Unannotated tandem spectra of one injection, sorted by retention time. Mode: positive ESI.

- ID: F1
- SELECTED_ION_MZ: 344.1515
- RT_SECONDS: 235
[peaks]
110.078;605
111.047;616
113.973;656
137.061;737
171.069;504
191.083;616
224.071;827
226.087;575
230.058;797
234.076;565
235.070;848
236.104;494
239.064;504
263.065;565
266.056;494
287.119;787
294.094;626
296.099;919
298.087;807
299.095;494
311.102;515
312.097;999
//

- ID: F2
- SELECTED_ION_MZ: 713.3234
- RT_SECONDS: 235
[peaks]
213.105;97
282.330;131
321.191;108
338.179;97
360.168;322
361.171;219
368.227;142
375.048;108
376.145;999
377.146;216
377.295;105
378.147;131
431.201;162
432.188;102
496.064;102
517.832;102
525.104;140
532.133;159
567.171;108
648.172;100
677.366;125
699.365;120
//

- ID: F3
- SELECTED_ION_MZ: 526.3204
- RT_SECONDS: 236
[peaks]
101.070;104
105.052;124
146.060;228
148.081;104
160.071;115
163.094;120
182.153;113
182.967;113
188.075;122
188.864;120
189.104;124
189.139;999
190.109;100
190.142;492
191.118;259
217.097;698
218.104;199
235.107;195
239.108;117
269.879;115
338.186;582
360.174;155
//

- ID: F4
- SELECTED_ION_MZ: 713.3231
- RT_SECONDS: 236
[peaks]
128.875;239
213.101;239
214.126;263
241.098;200
264.854;180
288.057;151
302.111;171
303.065;214
334.904;190
360.173;292
361.180;214
376.137;205
381.237;200
431.201;999
432.210;473
432.258;273
433.890;214
452.658;205
455.261;166
493.169;185
504.017;234
518.181;161
//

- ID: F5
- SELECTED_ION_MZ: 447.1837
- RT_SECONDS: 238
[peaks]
169.104;564
177.090;532
194.066;516
214.047;661
216.047;435
219.103;661
234.117;661
241.199;500
276.991;580
288.128;596
309.987;226
310.064;403
311.126;548
319.663;838
345.135;500
370.878;467
375.199;999
379.002;467
415.779;81
420.211;226
//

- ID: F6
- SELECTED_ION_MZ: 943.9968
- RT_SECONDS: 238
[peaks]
158.100;250
430.489;382
431.207;999
431.278;265
432.150;265
432.207;515
447.172;297
449.171;242
495.160;312
510.152;328
513.926;367
514.152;258
537.139;320
543.969;289
612.621;250
621.133;351
642.999;304
724.632;320
731.894;375
782.012;390
887.086;281
896.149;281
//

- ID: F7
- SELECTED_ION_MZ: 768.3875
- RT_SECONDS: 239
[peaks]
213.104;70
213.954;68
231.130;63
256.110;68
274.196;63
319.802;63
341.315;85
376.229;79
404.182;65
425.880;108
431.126;77
431.206;999
432.210;446
433.214;148
433.770;76
461.029;67
488.812;67
575.692;68
599.105;68
630.059;68
643.135;77
656.754;83
//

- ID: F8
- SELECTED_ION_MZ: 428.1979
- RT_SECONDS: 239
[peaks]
143.043;106
151.007;85
158.097;134
176.923;88
204.822;98
210.108;96
213.100;999
214.099;93
225.076;104
234.126;141
241.092;401
256.104;161
257.104;114
265.078;85
266.077;104
288.135;91
290.083;136
303.018;106
319.165;88
320.163;164
382.454;85
428.196;139
//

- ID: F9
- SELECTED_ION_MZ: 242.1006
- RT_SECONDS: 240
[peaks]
105.070;376
107.082;376
116.061;448
120.081;384
128.068;416
143.082;416
145.065;392
146.993;392
157.086;400
158.097;999
160.009;384
172.049;352
174.991;360
192.037;408
196.022;376
197.059;344
216.091;344
216.117;583
220.035;344
224.086;400
230.106;360
232.066;416
//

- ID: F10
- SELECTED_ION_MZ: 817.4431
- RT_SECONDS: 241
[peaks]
122.095;73
190.908;88
191.121;373
192.128;76
201.094;73
213.102;73
214.217;73
219.114;194
234.123;170
235.124;102
239.271;76
246.123;416
265.055;76
282.343;75
288.136;999
289.140;237
409.226;986
410.222;376
411.231;113
431.205;182
432.210;276
581.145;81
//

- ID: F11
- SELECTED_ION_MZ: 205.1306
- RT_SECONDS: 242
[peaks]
107.072;733
109.053;219
115.057;152
118.067;196
122.097;660
128.053;198
130.069;254
131.072;152
132.045;159
132.079;236
134.094;198
146.062;847
146.095;205
147.064;175
148.076;252
154.066;201
158.059;166
160.075;999
161.079;173
172.073;231
174.091;257
175.093;236
//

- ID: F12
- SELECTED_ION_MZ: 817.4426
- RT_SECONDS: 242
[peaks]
122.097;53
146.095;56
148.073;53
158.097;57
191.118;509
192.121;100
217.096;54
218.107;39
219.111;184
220.110;57
234.124;197
235.111;44
246.124;271
247.125;83
288.136;999
289.138;204
372.709;41
392.214;45
409.224;705
410.227;172
411.224;70
431.205;88
//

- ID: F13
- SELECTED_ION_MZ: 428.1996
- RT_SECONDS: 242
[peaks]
158.097;162
191.116;96
213.100;999
217.099;173
224.089;131
231.112;173
233.093;288
234.120;116
241.092;424
242.095;122
246.123;100
256.105;316
257.062;94
272.070;124
275.075;162
290.082;177
308.095;144
319.142;229
340.658;109
341.154;141
346.658;110
428.195;306
//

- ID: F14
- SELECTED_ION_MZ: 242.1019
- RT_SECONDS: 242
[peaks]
105.069;217
118.076;175
123.081;183
128.955;198
142.049;480
143.074;313
158.096;999
160.006;244
178.017;458
185.057;206
186.027;225
187.033;198
189.103;294
193.020;206
196.028;320
217.093;290
220.103;191
224.086;290
229.067;225
233.001;175
236.038;198
242.105;236
//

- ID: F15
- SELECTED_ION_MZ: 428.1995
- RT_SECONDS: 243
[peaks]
106.976;105
158.097;171
184.835;121
186.092;97
198.095;105
213.101;999
214.106;277
231.105;125
233.065;95
233.088;117
241.100;238
242.006;95
256.106;255
257.048;95
259.094;107
268.105;129
272.066;132
284.054;101
298.135;119
340.651;236
341.657;101
406.999;103
//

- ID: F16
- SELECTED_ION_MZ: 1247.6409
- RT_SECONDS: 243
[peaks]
156.948;192
171.167;237
213.099;160
295.201;192
314.114;160
356.069;169
370.981;187
395.141;128
409.214;119
427.302;160
431.205;999
432.217;415
481.809;169
483.169;141
488.200;128
578.445;132
607.140;137
647.149;123
656.228;182
744.145;137
863.064;128
1010.653;178
//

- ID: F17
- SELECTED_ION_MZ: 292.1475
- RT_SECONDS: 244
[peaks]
103.049;115
116.924;92
117.056;108
121.072;155
128.050;127
129.075;82
131.072;111
132.037;92
143.074;108
144.081;999
145.085;151
153.021;97
154.065;247
155.069;87
156.079;97
157.066;94
169.083;85
171.087;118
172.101;165
180.951;85
182.057;73
235.132;97
//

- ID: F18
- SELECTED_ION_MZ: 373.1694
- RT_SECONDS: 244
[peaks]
98.867;154
130.065;999
130.931;120
131.072;98
132.079;87
143.074;171
144.088;129
160.025;115
161.064;109
170.065;104
186.106;115
189.129;118
190.152;92
226.081;145
241.053;115
250.098;87
273.122;87
287.048;118
297.953;109
338.028;90
348.044;115
355.010;185
//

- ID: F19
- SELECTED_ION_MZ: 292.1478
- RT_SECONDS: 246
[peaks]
103.051;113
107.094;104
129.060;158
130.069;131
132.042;218
133.043;125
133.103;179
143.067;119
143.911;152
144.081;999
145.084;119
149.072;119
154.063;179
155.070;110
158.093;107
170.058;116
171.058;167
171.082;227
171.098;131
182.062;152
227.091;125
232.928;149
//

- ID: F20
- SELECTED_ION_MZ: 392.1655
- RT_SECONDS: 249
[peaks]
115.058;302
130.066;349
131.036;302
154.104;295
154.121;315
155.923;349
192.009;288
192.066;879
193.067;288
205.067;402
209.092;329
218.066;999
218.098;362
219.071;282
219.094;523
220.062;329
227.127;302
247.083;355
250.049;670
293.072;409
302.049;329
340.063;382
//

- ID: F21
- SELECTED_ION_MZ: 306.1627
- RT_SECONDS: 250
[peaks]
104.043;245
106.964;221
116.061;281
117.067;245
130.066;592
132.045;239
132.076;395
141.077;233
143.072;999
144.081;305
152.009;251
156.087;329
158.094;544
168.079;335
168.101;311
171.058;269
177.920;257
184.076;245
185.103;221
197.056;257
198.924;335
213.894;269
//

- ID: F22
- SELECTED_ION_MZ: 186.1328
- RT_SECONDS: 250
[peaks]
103.996;232
105.044;159
106.964;200
107.067;254
114.962;195
118.068;213
118.969;168
119.883;245
121.078;191
126.969;159
129.865;173
130.081;195
132.079;218
133.083;173
145.074;186
146.104;150
147.091;450
151.911;250
161.109;999
173.105;204
174.114;200
181.994;236
//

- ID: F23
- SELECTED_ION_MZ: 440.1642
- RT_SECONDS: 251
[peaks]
117.045;850
118.075;760
162.911;656
191.117;522
192.034;820
205.096;462
208.939;880
234.115;999
250.064;626
279.062;551
290.994;596
311.083;522
312.090;880
313.118;596
339.081;611
391.243;507
406.185;641
414.081;671
416.097;671
422.143;507
437.701;581
438.141;581
//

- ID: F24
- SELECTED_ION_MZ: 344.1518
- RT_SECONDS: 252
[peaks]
136.040;486
152.065;469
157.063;433
158.050;477
181.064;495
184.105;513
192.089;477
206.069;557
213.053;424
214.068;601
229.053;460
236.052;548
241.097;504
249.084;460
253.078;548
253.104;451
270.088;619
277.084;521
281.081;804
286.102;769
296.104;999
300.164;442
//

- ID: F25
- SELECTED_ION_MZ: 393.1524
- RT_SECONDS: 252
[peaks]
122.039;205
133.046;196
154.133;230
164.075;196
177.026;205
178.077;196
192.066;999
197.025;209
206.028;201
216.054;213
218.075;649
219.058;337
219.087;226
222.059;401
235.032;218
247.068;205
250.054;756
251.055;312
286.118;196
294.023;205
296.040;341
357.133;218
//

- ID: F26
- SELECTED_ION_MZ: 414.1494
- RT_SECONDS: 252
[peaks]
100.082;999
102.095;823
146.066;564
149.008;505
168.080;576
176.061;458
182.908;600
189.018;588
191.119;470
198.834;682
208.163;470
218.065;788
228.064;447
246.065;694
283.117;435
287.021;611
311.080;435
318.057;752
330.160;447
351.129;529
369.137;435
375.134;529
//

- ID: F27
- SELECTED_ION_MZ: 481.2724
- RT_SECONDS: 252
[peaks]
119.052;115
144.052;143
145.067;115
150.069;135
162.069;225
176.085;129
194.105;112
203.106;112
204.108;210
204.157;112
214.193;115
217.116;121
218.123;109
246.148;999
247.154;267
285.066;104
298.886;118
300.881;182
307.009;118
322.109;132
358.063;138
395.134;118
//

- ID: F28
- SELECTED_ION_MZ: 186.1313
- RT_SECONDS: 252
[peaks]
98.961;142
101.950;93
106.067;73
107.075;162
108.081;135
108.883;131
116.980;169
121.082;149
126.940;135
132.017;225
132.122;118
133.077;166
134.096;218
135.091;183
138.971;162
144.076;183
145.079;156
146.080;131
146.136;169
147.092;266
161.107;999
173.105;149
//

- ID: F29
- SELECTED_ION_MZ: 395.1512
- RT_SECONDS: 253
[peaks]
97.035;366
99.077;366
119.080;306
132.081;306
134.023;313
161.057;326
163.058;393
167.158;353
176.077;380
177.094;733
178.098;386
192.006;340
192.063;619
206.119;326
208.022;340
218.082;999
219.071;513
230.278;360
232.136;313
250.052;633
258.083;340
284.276;313
//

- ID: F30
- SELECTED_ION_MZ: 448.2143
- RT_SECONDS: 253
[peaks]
97.088;171
103.081;125
124.077;195
130.065;999
132.088;185
133.078;139
145.074;167
158.065;160
160.091;122
171.035;122
188.083;265
189.093;390
190.100;153
198.108;129
219.065;129
232.124;129
246.045;174
248.050;167
263.984;136
268.886;160
319.163;153
327.698;129
//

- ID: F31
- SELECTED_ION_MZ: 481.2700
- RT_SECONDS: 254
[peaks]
135.152;250
145.048;395
145.064;298
159.090;282
181.090;338
197.996;314
203.113;516
204.111;274
213.059;266
213.111;290
218.105;97
225.988;282
235.994;411
239.052;177
246.149;999
247.159;411
248.973;306
250.939;201
321.006;201
396.357;234
397.015;210
448.210;193
//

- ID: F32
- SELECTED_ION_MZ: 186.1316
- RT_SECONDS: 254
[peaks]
98.960;113
101.956;148
102.849;172
103.040;134
108.962;124
113.965;151
120.077;168
132.075;172
133.077;124
134.079;141
135.089;124
138.952;189
146.082;141
147.090;295
148.095;175
150.950;110
156.961;113
159.105;120
161.108;999
173.101;137
174.121;144
184.113;127
//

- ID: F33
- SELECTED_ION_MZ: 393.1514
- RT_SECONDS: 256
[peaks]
116.972;139
139.070;139
149.059;134
158.100;131
161.054;150
163.058;181
164.064;142
174.053;255
177.066;131
192.064;999
206.079;131
218.081;655
222.062;400
223.044;226
250.057;620
251.054;137
264.023;152
266.093;145
284.122;152
293.058;176
293.095;145
375.135;210
//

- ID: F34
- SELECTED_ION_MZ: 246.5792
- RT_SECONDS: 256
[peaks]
100.076;377
112.002;363
116.048;342
121.014;412
128.049;999
128.079;342
138.027;412
144.040;426
146.060;789
151.015;335
155.126;342
166.053;321
171.009;587
184.006;615
184.025;349
202.020;496
203.091;342
205.105;335
210.077;377
218.064;398
224.045;342
229.080;363
//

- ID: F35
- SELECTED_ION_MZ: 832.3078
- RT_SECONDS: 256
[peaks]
102.093;88
124.070;64
132.083;97
201.063;58
218.065;264
246.061;162
247.062;67
268.071;64
270.180;67
277.276;77
289.108;109
292.894;64
296.256;61
317.101;61
355.195;78
366.160;91
418.182;95
419.204;84
419.245;70
439.735;62
440.162;999
441.163;273
//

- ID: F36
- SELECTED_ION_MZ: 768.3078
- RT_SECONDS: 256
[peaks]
102.073;92
107.965;108
179.975;108
233.932;110
241.876;102
311.086;145
313.072;96
339.069;104
352.132;85
352.163;96
357.083;128
422.159;96
440.160;999
441.164;210
441.267;90
442.008;92
442.145;183
443.155;102
455.882;112
520.976;92
540.073;100
682.031;110
//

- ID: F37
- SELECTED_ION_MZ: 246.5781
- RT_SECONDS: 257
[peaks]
116.054;702
117.056;335
126.096;348
128.048;599
133.048;335
145.062;374
146.059;670
147.063;335
152.999;374
155.124;664
162.061;354
184.010;574
188.064;335
194.051;496
199.098;406
202.022;999
202.057;367
211.091;374
220.022;748
220.045;387
221.037;387
229.080;348
//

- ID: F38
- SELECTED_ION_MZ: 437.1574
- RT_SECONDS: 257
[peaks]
105.138;65
146.061;83
195.110;299
218.065;107
237.057;134
248.765;61
255.066;60
267.057;249
278.122;103
286.058;111
311.083;999
312.087;67
322.163;82
339.077;197
357.086;153
366.161;64
367.151;72
373.114;91
400.166;108
422.150;124
423.161;81
437.156;70
//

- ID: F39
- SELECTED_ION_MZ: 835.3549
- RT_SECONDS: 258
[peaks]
102.092;271
128.156;254
218.068;421
219.074;289
220.053;248
220.939;254
246.059;757
289.105;785
317.092;341
318.092;260
319.108;335
400.167;399
401.164;306
418.177;427
430.163;243
440.156;999
441.080;312
441.165;572
442.169;341
445.194;271
524.608;266
680.374;283
//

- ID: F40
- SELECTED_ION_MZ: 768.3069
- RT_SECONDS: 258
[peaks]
164.924;240
212.008;187
219.065;203
240.087;278
311.085;246
330.055;235
352.122;198
355.191;192
361.895;214
369.003;310
369.129;406
413.915;198
440.160;999
440.252;198
490.252;214
512.421;219
526.195;198
535.099;224
548.613;240
587.601;315
590.127;246
649.603;294
//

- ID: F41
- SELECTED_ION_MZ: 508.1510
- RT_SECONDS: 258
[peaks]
158.095;139
182.225;158
198.938;129
222.101;129
225.994;126
232.133;164
246.954;126
252.066;132
259.072;132
262.876;132
291.004;123
292.997;135
296.225;135
311.078;277
328.950;129
343.116;126
375.122;148
403.138;123
439.998;139
440.164;687
441.168;999
493.740;129
//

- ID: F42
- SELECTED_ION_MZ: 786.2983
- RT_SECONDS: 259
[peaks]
195.027;37
195.103;28
204.145;31
220.097;27
230.033;27
267.080;30
294.030;37
311.087;46
312.081;25
339.081;31
357.104;27
392.267;32
394.055;33
394.731;27
427.781;27
430.382;30
438.305;32
439.965;29
440.163;999
440.337;38
441.165;214
442.164;137
//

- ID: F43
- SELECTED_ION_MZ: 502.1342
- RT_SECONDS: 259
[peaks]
108.081;453
140.043;536
194.061;536
212.064;546
226.036;463
237.063;566
255.061;453
273.087;515
285.056;515
308.049;556
324.059;453
324.840;494
329.052;515
341.882;628
345.065;587
372.134;484
440.162;803
456.117;999
457.134;865
465.099;463
475.162;505
476.148;484
//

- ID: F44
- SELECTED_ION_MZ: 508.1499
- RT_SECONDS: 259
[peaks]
142.048;120
172.025;127
177.090;180
181.090;150
218.064;127
223.926;117
292.074;140
294.915;153
309.119;110
311.085;316
342.040;130
342.099;133
359.084;107
370.024;137
370.093;163
406.036;117
433.244;140
440.160;999
441.172;133
442.178;117
447.856;143
456.120;143
//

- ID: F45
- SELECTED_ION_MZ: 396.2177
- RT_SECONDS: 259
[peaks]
119.037;457
119.053;446
120.046;553
121.955;446
131.086;531
137.073;404
148.040;468
149.049;521
177.090;383
179.093;414
193.059;617
203.109;999
206.117;733
218.064;414
220.062;478
220.939;468
232.124;510
237.044;393
246.064;351
253.082;638
270.092;446
293.061;372
//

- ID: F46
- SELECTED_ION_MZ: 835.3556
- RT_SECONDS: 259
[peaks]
102.097;233
167.993;213
210.256;213
217.099;233
218.061;279
311.089;188
343.112;183
400.171;188
418.173;355
419.184;172
427.830;218
439.868;198
440.027;198
440.161;999
440.229;188
441.162;335
558.790;172
653.917;193
693.007;208
748.943;188
759.926;203
760.661;183
//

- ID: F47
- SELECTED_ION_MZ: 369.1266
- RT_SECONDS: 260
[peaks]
102.087;365
115.051;403
145.057;388
160.076;410
166.947;343
176.019;373
189.069;350
201.006;350
201.037;336
229.089;388
246.020;380
253.138;343
258.029;492
266.126;403
267.986;336
273.998;358
278.036;388
287.055;470
299.908;343
328.968;537
351.107;395
369.126;999
//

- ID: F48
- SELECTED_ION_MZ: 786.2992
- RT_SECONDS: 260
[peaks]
156.948;39
168.047;48
224.059;44
299.192;36
311.089;60
332.301;45
339.071;62
342.335;39
351.745;42
355.926;52
370.817;34
388.119;52
413.968;36
440.164;999
441.165;386
442.168;138
443.168;80
446.846;43
467.893;37
478.173;39
516.809;34
634.303;39
//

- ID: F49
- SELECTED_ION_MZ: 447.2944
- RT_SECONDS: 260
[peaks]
162.094;217
193.047;272
208.916;189
218.058;238
237.050;217
253.947;391
255.074;314
268.769;217
275.044;203
283.093;265
304.736;286
322.777;307
345.391;272
362.104;154
365.303;251
390.704;63
391.924;105
393.217;265
434.990;342
444.145;238
445.169;259
447.292;999
//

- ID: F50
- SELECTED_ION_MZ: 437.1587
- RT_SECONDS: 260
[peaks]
155.034;138
164.970;126
186.095;147
193.086;129
195.108;307
216.908;165
221.096;247
221.997;150
265.055;129
267.055;235
287.868;135
298.146;180
310.148;135
311.080;999
315.927;135
339.077;223
343.094;178
344.108;141
345.065;141
413.457;129
423.076;129
430.857;165
//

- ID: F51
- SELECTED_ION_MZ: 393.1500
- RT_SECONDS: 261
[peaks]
164.074;218
175.081;232
175.874;200
176.087;272
177.095;186
196.057;200
204.069;259
207.030;223
218.080;999
222.011;177
224.068;177
246.067;286
248.072;182
250.051;209
260.918;227
275.037;236
286.964;186
290.047;236
319.069;232
323.206;200
381.968;191
387.077;186
//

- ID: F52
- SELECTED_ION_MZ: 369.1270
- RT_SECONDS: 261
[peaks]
145.098;251
165.869;217
185.057;236
199.081;305
209.048;261
242.009;241
242.088;236
251.002;246
260.028;271
260.089;226
269.098;251
270.105;217
280.080;256
284.004;428
289.030;231
292.993;261
294.033;217
312.339;221
325.052;276
353.000;236
363.066;256
369.127;999
//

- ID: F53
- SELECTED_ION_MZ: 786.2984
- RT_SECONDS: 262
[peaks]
107.967;63
159.088;61
184.027;69
219.746;61
265.717;71
278.760;93
286.044;71
311.081;119
343.971;66
371.124;96
380.449;96
429.218;71
437.900;71
438.143;63
439.367;75
440.018;63
440.163;999
441.050;75
441.162;380
442.153;94
536.315;64
677.734;72
//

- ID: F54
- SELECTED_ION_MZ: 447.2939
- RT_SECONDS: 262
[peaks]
114.972;431
122.933;484
149.022;389
177.119;379
182.050;431
188.113;410
210.034;442
251.037;400
270.059;463
291.200;558
293.044;536
296.921;515
301.064;452
330.768;515
353.004;389
369.132;400
370.116;536
371.154;379
385.098;536
403.101;400
440.515;400
447.289;999
//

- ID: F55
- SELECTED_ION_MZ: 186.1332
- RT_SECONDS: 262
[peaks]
106.071;267
116.046;248
116.972;331
123.094;286
132.079;197
132.913;299
133.075;541
145.871;280
146.094;261
147.094;318
148.096;293
155.059;191
157.073;732
160.113;350
161.107;999
161.937;369
162.112;299
166.962;242
172.093;255
172.113;261
173.105;210
174.112;325
//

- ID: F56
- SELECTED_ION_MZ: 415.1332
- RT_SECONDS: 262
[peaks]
102.091;241
108.085;173
132.044;209
177.986;209
180.951;140
181.098;156
198.021;177
208.085;132
214.010;209
218.065;999
228.062;185
238.914;185
246.054;213
283.974;140
293.112;165
299.085;132
310.113;156
311.984;205
353.161;140
369.113;136
389.128;136
392.038;205
//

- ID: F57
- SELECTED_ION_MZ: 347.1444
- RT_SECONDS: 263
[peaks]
105.030;73
112.076;79
123.041;69
132.045;389
149.004;180
160.078;187
167.083;94
168.088;74
172.073;69
174.046;74
184.078;70
186.092;84
197.064;69
215.056;79
218.063;999
219.068;208
231.055;69
255.111;170
256.070;69
280.111;69
288.097;79
315.100;69
//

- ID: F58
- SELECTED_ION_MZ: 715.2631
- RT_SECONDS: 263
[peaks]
132.984;174
170.008;156
269.092;234
281.091;156
286.048;156
300.988;192
328.167;179
343.061;160
358.206;238
369.125;999
370.124;321
371.117;160
373.928;179
376.836;165
412.839;183
440.172;165
460.142;160
464.018;160
469.280;179
488.207;238
489.054;188
576.414;206
//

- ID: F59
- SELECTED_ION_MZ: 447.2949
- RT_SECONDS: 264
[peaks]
130.067;449
163.120;459
164.909;408
166.092;489
188.058;143
190.084;336
197.822;336
216.106;479
218.059;408
219.071;387
220.866;438
220.942;92
233.135;428
256.064;418
329.203;347
367.101;296
369.125;724
385.106;398
415.151;275
447.298;999
//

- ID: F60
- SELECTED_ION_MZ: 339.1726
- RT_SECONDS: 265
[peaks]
119.061;142
119.098;174
120.045;999
121.048;139
121.890;132
146.066;167
148.144;57
156.082;135
160.075;164
174.091;153
187.115;135
195.047;89
198.826;217
217.098;270
218.097;78
222.986;96
267.059;160
295.151;132
//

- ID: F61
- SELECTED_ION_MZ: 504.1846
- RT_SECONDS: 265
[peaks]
125.061;353
154.099;480
154.938;166
167.068;304
174.091;999
190.966;500
228.127;294
252.029;392
264.104;157
272.850;607
275.959;225
277.940;500
285.153;401
299.272;333
301.137;264
334.857;431
419.987;362
427.345;333
442.197;343
502.437;294
//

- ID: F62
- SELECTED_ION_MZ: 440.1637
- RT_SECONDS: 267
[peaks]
140.921;210
194.025;349
201.859;238
266.181;419
273.086;154
275.083;230
278.842;398
283.347;405
303.119;217
311.078;328
312.093;182
340.422;335
361.270;272
377.256;300
380.161;210
380.743;168
393.162;238
437.264;265
438.145;999
//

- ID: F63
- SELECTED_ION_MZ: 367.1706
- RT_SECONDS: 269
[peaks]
109.070;150
120.044;779
121.034;150
135.071;250
140.947;240
162.056;999
162.081;170
163.096;275
176.079;175
182.981;230
209.143;240
213.082;210
219.070;185
245.140;245
251.103;210
261.902;185
284.061;175
297.109;160
302.039;215
311.057;170
313.138;190
314.136;165
//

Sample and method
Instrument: maXis
Preparation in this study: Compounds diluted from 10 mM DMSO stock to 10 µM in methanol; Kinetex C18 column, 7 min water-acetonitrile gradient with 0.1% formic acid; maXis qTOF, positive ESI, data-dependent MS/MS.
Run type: standard
Method: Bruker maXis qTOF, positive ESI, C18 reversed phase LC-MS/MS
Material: natural product library compound MLS000737867
Project: NIH Natural Products Library
Accession: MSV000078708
